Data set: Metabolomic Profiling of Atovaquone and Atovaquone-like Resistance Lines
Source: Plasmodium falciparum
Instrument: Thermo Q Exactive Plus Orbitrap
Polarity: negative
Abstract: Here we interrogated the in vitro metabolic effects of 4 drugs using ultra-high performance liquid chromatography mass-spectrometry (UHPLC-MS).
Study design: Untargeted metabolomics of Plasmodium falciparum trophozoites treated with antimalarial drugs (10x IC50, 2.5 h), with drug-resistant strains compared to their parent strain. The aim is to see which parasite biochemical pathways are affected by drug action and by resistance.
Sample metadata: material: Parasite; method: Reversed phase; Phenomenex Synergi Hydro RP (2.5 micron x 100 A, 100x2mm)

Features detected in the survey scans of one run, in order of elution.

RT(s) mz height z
1140 343.225 1.1e5 -
1140 298.222 5.2e4 -
1140 506.360 5.2e4 -
1140 331.179 2.1e5 -
1140 594.412 1.2e5 -
1140 380.292 1.0e5 -
1140 523.412 6.6e4 -
1140 526.358 4.7e4 -
1141 318.229 2.9e5 1
1141 444.053 2.6e5 -
1141 592.397 2.4e5 1
1141 352.249 2.3e5 -
1141 309.171 2.2e5 1
1141 579.402 1.7e5 -
1141 563.407 1.5e5 1
1141 552.402 1.2e5 -
1141 581.418 1.1e5 -
1141 382.224 8.9e4 -
1141 577.386 8.0e4 -
1141 459.344 7.4e4 -
1141 593.381 7.2e4 -
1141 333.177 7.0e4 -
1141 527.390 6.7e4 -
1141 591.402 6.5e4 -
1141 556.433 5.8e4 -
1141 481.365 4.9e4 -
1141 266.164 4.8e4 -
1141 598.444 4.8e4 -
1142 596.428 1.8e5 1
1142 460.029 1.4e5 -
1142 378.190 1.4e5 -
1142 391.978 1.4e5 -
1142 362.217 1.3e5 -
1142 392.206 1.2e5 -
1142 595.397 9.4e4 -
1142 315.193 8.6e4 -
1142 567.402 7.8e4 -
1142 399.991 6.8e4 -
1142 358.204 6.6e4 -
1142 555.402 6.3e4 -
1142 589.386 5.8e4 -
1142 612.423 5.0e4 -
1142 498.100 4.9e4 -
1142 401.215 1.9e5 -
1142 366.229 1.7e5 -
1142 606.412 1.1e5 1
1142 381.240 1.0e5 -
1142 251.177 9.3e4 -
1142 590.370 9.1e4 -
1142 399.201 7.8e4 -
1142 366.276 7.2e4 -
1142 620.428 7.0e4 -
1142 346.203 7.0e4 -
1142 583.153 6.9e4 -
1142 609.413 5.8e4 -
1143 335.211 2.3e5 -
1143 593.417 1.1e5 -
1143 610.444 1.0e5 1
1143 372.220 9.8e4 -
1143 607.397 7.0e4 -
1143 258.052 6.6e4 -
1143 580.407 6.2e4 -
1143 555.365 5.5e4 -
1143 935.226 5.2e4 -
1143 597.413 5.1e4 -
1143 345.195 4.7e4 -
1143 311.975 2.6e5 -
1143 349.226 1.5e5 -
1143 258.207 1.4e5 -
1143 540.402 1.3e5 -
1143 348.218 9.6e4 -
1143 337.208 7.5e4 -
1143 278.213 6.8e4 -
1143 608.501 5.6e4 -
1143 377.245 5.5e4 -
1143 415.231 5.4e4 -
1143 395.364 5.2e4 -
1144 423.323 3.4e5 1
1144 645.460 3.3e5 1
1144 313.250 3.2e5 1
1144 318.192 1.9e5 -
1144 346.224 1.5e5 -
1144 510.391 1.3e5 -
1144 279.160 9.2e4 -
1144 412.290 7.3e4 -
1144 594.449 7.1e4 -
1144 279.180 6.2e4 -
1144 622.517 5.3e4 -
1144 541.459 5.2e4 -
1144 375.179 5.0e4 -
1144 376.304 4.8e4 -
1144 650.438 4.7e4 -
1145 313.214 3.3e5 1
1145 418.316 2.8e5 -
1145 394.294 2.2e5 -
1145 596.537 2.1e5 1
1145 459.269 1.7e5 -
1145 417.319 1.4e5 -
1145 659.476 1.2e5 -
1145 642.449 1.1e5 -
